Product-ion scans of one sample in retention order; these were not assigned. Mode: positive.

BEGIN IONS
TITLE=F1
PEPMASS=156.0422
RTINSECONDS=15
109.076 100
95.061 43
110.084 42
137.071 10
68.051 5
111.090 4
96.070 3
105.004 3
END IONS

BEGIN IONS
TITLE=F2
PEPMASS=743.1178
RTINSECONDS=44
622.031 100
105.070 20
623.035 16
122.097 10
540.005 3
624.039 2
558.014 2
END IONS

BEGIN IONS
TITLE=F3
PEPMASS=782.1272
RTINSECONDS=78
144.081 100
622.024 23
145.086 18
161.107 8
623.024 5
143.074 3
END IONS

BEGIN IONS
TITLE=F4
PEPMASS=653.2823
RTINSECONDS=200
321.146 100
303.136 52
322.148 19
591.281 10
261.124 9
304.137 8
142.086 4
320.139 4
319.131 4
148.075 4
285.121 4
301.113 3
302.124 3
274.130 3
273.126 2
179.068 2
279.129 2
192.072 2
END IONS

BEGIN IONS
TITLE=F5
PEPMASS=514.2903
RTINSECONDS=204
267.157 100
206.118 19
268.167 15
514.297 14
497.264 9
292.153 7
107.048 7
496.274 5
251.093 5
269.134 5
223.090 4
277.195 4
211.095 4
329.147 4
147.048 4
144.100 4
297.132 4
498.281 4
END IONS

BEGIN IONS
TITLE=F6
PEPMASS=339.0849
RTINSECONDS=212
164.072 100
136.075 44
165.073 25
123.080 13
182.080 11
148.078 10
124.078 10
166.088 9
237.089 7
107.049 7
137.093 7
152.071 6
265.088 5
137.082 5
133.103 5
122.062 5
156.104 5
319.101 5
END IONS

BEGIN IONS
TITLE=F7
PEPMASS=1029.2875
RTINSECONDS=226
387.077 100
699.179 63
369.065 30
700.181 23
370.071 10
388.081 9
353.101 8
375.087 7
701.180 6
383.167 5
703.172 5
389.079 4
315.154 4
593.314 4
242.057 4
END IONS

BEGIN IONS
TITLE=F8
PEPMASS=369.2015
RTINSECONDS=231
194.082 100
152.071 60
195.085 14
166.087 14
212.092 14
367.207 7
137.046 5
153.076 5
180.066 3
367.166 3
139.073 2
126.092 2
163.118 2
105.069 2
END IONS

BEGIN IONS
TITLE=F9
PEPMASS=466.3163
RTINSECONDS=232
466.317 100
448.307 5
418.267 3
110.073 3
95.085 2
156.077 2
196.135 2
464.259 2
287.143 2
269.050 2
393.284 2
269.134 2
133.100 1
377.117 1
419.268 1
123.043 1
72.082 1
END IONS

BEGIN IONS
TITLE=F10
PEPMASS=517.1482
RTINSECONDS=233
517.146 100
213.093 35
333.062 17
473.157 14
241.087 13
214.096 11
119.049 10
157.101 6
515.289 6
180.069 6
317.141 6
169.055 6
257.050 5
452.177 5
501.116 5
369.189 5
331.127 5
95.048 5
END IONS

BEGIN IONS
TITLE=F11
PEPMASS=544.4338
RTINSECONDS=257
544.432 100
142.123 19
227.211 14
526.417 14
508.409 13
286.252 12
267.118 10
509.415 8
244.241 8
123.043 7
270.220 6
123.082 6
133.068 6
236.135 6
527.431 5
181.088 5
97.065 5
198.129 5
END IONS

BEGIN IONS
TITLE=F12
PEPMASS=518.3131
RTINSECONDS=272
518.314 100
515.407 14
400.252 8
516.410 7
401.255 7
259.203 6
382.238 5
418.262 4
419.264 3
179.106 2
161.096 2
311.144 2
101.058 2
516.352 2
110.069 2
223.062 2
123.043 2
515.282 2
END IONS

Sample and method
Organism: Ceratotherium simum simum
Acquired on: maXis
Preparation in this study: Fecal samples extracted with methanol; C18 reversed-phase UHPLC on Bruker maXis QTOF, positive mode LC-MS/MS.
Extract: methanol
Material: feces
Method: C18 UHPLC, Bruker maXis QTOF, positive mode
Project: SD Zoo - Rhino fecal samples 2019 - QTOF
